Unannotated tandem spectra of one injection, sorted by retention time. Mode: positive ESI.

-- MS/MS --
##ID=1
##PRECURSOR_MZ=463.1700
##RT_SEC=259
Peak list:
275.0092  92; 351.0408  171; 407.1038  999; 463.1667  279

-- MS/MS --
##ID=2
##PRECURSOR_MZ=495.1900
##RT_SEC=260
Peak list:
195.0070  19; 313.1063  15; 329.0813  11; 369.1937  121; 383.0357  11; 385.1748  29
439.1245  999; 440.2426  11; 463.1440  17

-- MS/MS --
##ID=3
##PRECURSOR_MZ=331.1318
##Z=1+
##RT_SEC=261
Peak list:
83.0949  102; 101.0900  45; 175.0489  664; 181.0835  63; 227.0409  95; 231.0663  431
275.1043  999; 301.1153  17; 313.1863  43

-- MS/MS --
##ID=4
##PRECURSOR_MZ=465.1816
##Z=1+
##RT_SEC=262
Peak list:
331.2248  43; 369.2750  10; 377.1310  23; 387.2497  648; 408.2556  24; 409.1652  304
433.1846  999; 433.8838  24

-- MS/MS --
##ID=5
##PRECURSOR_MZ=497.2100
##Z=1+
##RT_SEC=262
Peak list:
197.0441  128; 245.1238  11; 301.1695  23; 371.2487  25; 401.2424  419; 409.1857  11
419.2549  999; 420.0600  12; 439.2074  18; 440.2144  92; 441.1846  138; 447.2047  220
465.2048  581; 466.1711  20; 479.2420  257

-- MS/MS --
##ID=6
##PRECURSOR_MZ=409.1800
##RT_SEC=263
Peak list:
117.0104  9; 147.0213  6; 165.0319  15; 175.0163  6; 189.0321  9; 245.0951  19
313.1216  25; 321.0316  9; 331.1319  165; 351.0413  9; 352.0444  31; 353.0483  11
377.0934  165; 391.1084  9; 409.1769  999

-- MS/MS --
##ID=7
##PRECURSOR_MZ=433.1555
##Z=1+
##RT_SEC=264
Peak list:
116.9865  10; 147.0059  27; 241.1147  12; 321.0368  238; 347.1102  58; 377.0891  999
377.9363  11; 387.1637  18; 388.2227  23; 396.3340  14; 403.1640  12; 414.4162  17

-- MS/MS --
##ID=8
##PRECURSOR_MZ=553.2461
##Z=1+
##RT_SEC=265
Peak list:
425.1331  17; 465.2058  109; 466.2602  83; 493.3191  30; 495.2114  999; 496.0716  24
535.3632  21; 536.4800  14; 544.0906  84; 544.9793  51

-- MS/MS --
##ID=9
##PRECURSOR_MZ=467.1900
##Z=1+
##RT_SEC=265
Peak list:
117.0102  33; 118.0134  21; 147.0214  22; 175.0171  19; 179.0480  21; 181.0270  39
182.0292  14; 187.1254  11; 231.0796  17; 285.1184  12; 314.1249  24; 315.1267  32
321.0284  29; 322.0332  35; 323.0362  33; 331.1318  237; 332.1354  463; 333.1375  679
369.1871  24; 370.1874  55; 371.1892  117; 377.0941  67; 378.0961  197; 379.0985  307
387.1959  67; 388.1988  219; 389.2008  541; 405.1526  13; 410.1225  59; 411.1253  143
433.1578  65; 434.1596  336; 435.1615  999; 449.1754  45; 464.0544  12; 467.1878  198

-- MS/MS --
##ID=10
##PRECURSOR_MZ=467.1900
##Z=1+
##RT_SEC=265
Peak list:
331.2441  13; 332.2415  36; 333.2016  13; 378.1938  19; 387.2452  82; 388.2559  639
389.2136  289; 409.1966  61; 410.1541  226; 411.1554  108; 433.3280  112; 434.1935  999
435.1615  512

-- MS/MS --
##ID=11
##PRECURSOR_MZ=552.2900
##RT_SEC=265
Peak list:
245.3109  10; 364.2799  12; 387.2129  12; 408.9179  22; 462.3232  19; 465.1462  999
465.7890  37; 467.1161  18; 480.8654  37; 490.9016  25; 492.1590  17; 493.2365  38
494.2714  16; 495.2284  16; 499.0940  33; 500.0865  39; 506.1920  26; 511.0532  10
521.4246  12; 533.2648  17; 534.3735  33; 535.1808  12; 543.2692  27; 544.0435  153
545.9019  53; 546.9348  52

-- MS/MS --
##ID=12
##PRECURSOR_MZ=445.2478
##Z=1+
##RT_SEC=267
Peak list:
225.0404  294; 231.1044  138; 236.1277  252; 263.9844  208; 272.8511  226; 277.2739  381
285.2747  154; 295.2722  249; 306.2220  88; 309.2193  71; 333.1352  293; 334.8847  280
339.3863  93; 341.2137  288; 343.3603  316; 355.9661  367; 357.1531  992; 363.2656  398
367.3996  98; 368.3281  308; 374.3587  416; 382.2815  521; 385.1981  415; 385.8783  157
389.1385  348; 399.3424  155; 401.2798  291; 417.2984  78; 422.1977  825; 427.5168  789
428.2434  999; 429.0859  973

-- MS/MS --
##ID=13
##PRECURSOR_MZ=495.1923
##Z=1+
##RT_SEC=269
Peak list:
195.0706  19; 313.1606  15; 369.2177  120; 439.1740  999

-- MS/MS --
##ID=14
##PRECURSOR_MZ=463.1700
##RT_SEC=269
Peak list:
147.1175  11; 177.0322  11; 275.0091  112; 351.0406  214; 407.1036  999; 463.1663  277

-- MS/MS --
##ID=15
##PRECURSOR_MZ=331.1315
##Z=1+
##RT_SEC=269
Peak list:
83.0597  114; 101.0457  50; 175.0024  697; 181.0929  72; 227.0335  110; 231.0272  444
275.0390  999; 301.1979  18; 303.3439  10; 313.1696  31

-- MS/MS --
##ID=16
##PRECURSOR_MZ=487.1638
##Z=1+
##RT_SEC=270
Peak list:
425.1898  6; 426.1168  7; 431.2649  23; 440.1436  11; 477.9627  12; 482.0530  7
487.1690  999

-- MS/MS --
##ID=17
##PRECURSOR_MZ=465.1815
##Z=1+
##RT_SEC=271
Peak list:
331.1688  43; 377.1030  27; 387.1973  665; 409.1143  295; 433.1570  999; 433.7946  27

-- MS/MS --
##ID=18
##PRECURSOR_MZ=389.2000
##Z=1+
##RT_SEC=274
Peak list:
132.8483  16; 145.1168  17; 175.0164  55; 176.0197  46; 177.0208  50; 217.1052  26
218.1031  17; 231.0789  29; 232.0810  34; 233.0845  37; 236.8378  17; 276.0725  31
277.0747  59; 325.0819  16; 332.1346  310; 333.1372  999; 389.2010  150

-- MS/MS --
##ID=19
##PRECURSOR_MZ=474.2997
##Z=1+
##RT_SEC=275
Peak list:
113.1175  25; 255.1109  24; 287.0201  24; 311.3308  26; 321.1222  26; 327.2628  35
330.3075  26; 331.0778  26; 341.2193  68; 370.8829  56; 383.6954  63; 384.4334  35
385.3955  27; 386.6969  86; 387.2996  999; 388.1734  46; 397.2609  55; 399.2376  47
400.2231  24; 406.2953  26; 411.2453  27; 413.3869  49; 414.2322  26; 415.0535  30
422.8001  37; 428.1638  25; 438.3244  41; 439.2783  173; 442.2994  24; 444.1344  36
455.4764  72; 457.3179  350; 458.2008  32; 465.1011  106; 467.8154  321; 468.5261  31

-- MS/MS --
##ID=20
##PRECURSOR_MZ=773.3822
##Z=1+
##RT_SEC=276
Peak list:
104.9438  24; 138.1156  23; 175.0178  51; 231.0789  31; 261.8266  26; 263.3254  27
275.0689  32; 277.7156  23; 280.1201  23; 286.1571  27; 305.7922  28; 331.1321  999
333.1277  25; 387.1945  357; 417.0349  31; 428.0993  24; 443.8781  27; 460.2422  24
536.0906  35; 605.1817  31; 623.6407  26; 636.8049  30; 673.2825  30; 681.5224  26
732.4286  26; 743.3035  116

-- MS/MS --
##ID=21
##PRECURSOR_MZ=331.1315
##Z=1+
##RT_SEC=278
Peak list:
83.0542  126; 101.0248  40; 175.0138  694; 181.0854  63; 227.0337  85; 231.0782  414
245.0614  11; 275.0395  999; 301.2702  16; 313.1229  33

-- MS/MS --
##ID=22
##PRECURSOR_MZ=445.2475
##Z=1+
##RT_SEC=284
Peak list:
138.0909  167; 139.1840  132; 141.1616  122; 166.9579  45; 205.2217  64; 231.2007  71
271.1017  53; 272.2834  44; 295.2901  282; 312.9480  81; 315.1228  139; 324.2437  43
331.1435  69; 335.2667  46; 341.1341  63; 349.3486  67; 355.0831  65; 369.1961  192
373.1026  249; 382.3655  171; 383.3355  108; 385.1247  416; 386.3167  167; 387.2926  71
389.2017  527; 401.3302  52; 403.9442  66; 408.3223  56; 409.2271  58; 410.2452  375
416.2808  54; 424.0078  181; 427.3844  999; 428.3356  133; 429.1802  378; 432.2560  134

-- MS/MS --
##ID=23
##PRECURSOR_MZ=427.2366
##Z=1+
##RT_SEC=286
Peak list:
123.1161  46; 137.1266  56; 153.0616  51; 185.0556  290; 195.0452  65; 203.1662  136
239.1450  87; 269.1839  341; 287.1702  48; 293.1812  51; 294.9977  82; 297.3012  118
309.2659  86; 311.1253  92; 313.0987  51; 315.1669  610; 326.0865  69; 334.0234  923
334.6945  258; 339.0807  111; 353.2033  105; 355.0942  48; 365.2745  92; 367.0871  334
369.2244  79; 371.1300  86; 381.3800  111; 383.0944  73; 385.1594  104; 386.1609  56
391.1877  112; 395.2952  132; 397.1953  73; 409.1740  999; 410.3188  426; 418.0672  104

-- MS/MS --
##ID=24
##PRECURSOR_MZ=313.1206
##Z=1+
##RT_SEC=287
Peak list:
83.0642  576; 171.1859  11; 175.0484  259; 225.2006  12; 227.0393  79; 231.0577  42
239.2296  25; 242.9900  21; 253.1457  35; 255.1529  14; 257.0394  999; 267.1879  30
271.2112  28; 277.1960  17; 283.2143  27; 285.2349  11; 294.2122  18; 295.1970  133

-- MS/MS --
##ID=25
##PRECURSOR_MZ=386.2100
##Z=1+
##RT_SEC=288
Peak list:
123.1496  13; 191.0812  22; 196.0097  19; 209.1933  13; 214.0498  30; 225.1915  13
226.2592  16; 240.1369  23; 244.0750  16; 255.2482  20; 256.1810  43; 262.1992  17
272.2885  13; 304.0975  16; 314.3131  53; 326.1567  27; 327.1721  31; 329.2290  26
330.3377  33; 331.3064  86; 333.1974  15; 343.2182  15; 344.3720  17; 351.2090  31
354.2767  64; 355.3398  17; 368.2574  159; 369.2599  999

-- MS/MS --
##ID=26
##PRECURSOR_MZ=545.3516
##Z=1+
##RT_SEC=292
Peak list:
229.9367  56; 313.2432  41; 337.3766  50; 371.2230  47; 387.2850  70; 391.8189  44
415.1444  74; 444.7500  109; 451.5319  67; 455.2461  43; 467.1534  53; 468.3074  44
469.3398  51; 472.3654  44; 475.1245  68; 478.3388  999; 479.1966  213; 485.1585  430
486.1753  56; 487.2240  152; 488.1748  820; 489.1992  255; 495.3055  316; 499.0185  62
501.0806  62; 503.2488  156; 508.8114  59; 510.5757  88; 513.2081  52; 514.4254  50
515.2375  69; 523.1551  63; 527.2474  387; 528.3022  168; 529.3705  42; 536.6712  75

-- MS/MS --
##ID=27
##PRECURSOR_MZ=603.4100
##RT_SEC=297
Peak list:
465.3300  13; 501.9444  11; 510.0219  240; 510.8462  47; 525.0497  12; 536.8657  112
543.1880  11; 544.2563  24; 545.2942  999; 546.0436  19; 547.0023  75; 557.5191  10
585.3595  52; 586.3809  34; 594.9065  77

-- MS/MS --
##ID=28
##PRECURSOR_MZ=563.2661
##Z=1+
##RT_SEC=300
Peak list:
263.1389  17; 357.1759  18; 389.6822  30; 417.1959  17; 425.3479  17; 433.1617  36
444.5013  21; 449.0591  24; 451.2704  26; 463.3556  27; 468.3181  17; 471.0312  47
485.3016  33; 487.3515  25; 489.2167  23; 491.4801  28; 492.8015  27; 497.3692  36
501.2453  17; 503.1013  124; 505.2051  90; 507.1544  999; 509.1519  28; 517.2032  20
518.2659  28; 519.3162  57; 521.1376  36; 527.2122  43; 528.3558  29; 531.2416  27
532.2516  18; 533.3417  21; 544.5063  57; 545.3131  224; 546.2581  51; 554.8416  72

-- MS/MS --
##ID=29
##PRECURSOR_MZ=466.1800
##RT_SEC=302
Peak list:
104.1073  493; 184.0741  999; 258.1113  25; 283.2282  34; 331.1314  12; 337.0254  23
387.1955  10; 389.2105  12; 393.0881  174; 433.1556  11; 434.1588  13; 448.2842  139
449.1509  25

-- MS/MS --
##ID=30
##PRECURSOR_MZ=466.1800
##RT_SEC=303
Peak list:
104.1162  115; 184.0945  230; 387.2246  18; 409.2032  10; 425.1733  12; 433.2090  30
434.2603  14; 448.3517  766; 449.1551  999; 449.8134  26

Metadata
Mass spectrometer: LTQ Velos ETD
Study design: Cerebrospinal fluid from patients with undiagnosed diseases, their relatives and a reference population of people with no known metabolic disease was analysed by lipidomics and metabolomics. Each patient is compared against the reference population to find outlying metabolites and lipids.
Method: LC-MS/MS lipidomics, positive mode
Run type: pooled QC
Study: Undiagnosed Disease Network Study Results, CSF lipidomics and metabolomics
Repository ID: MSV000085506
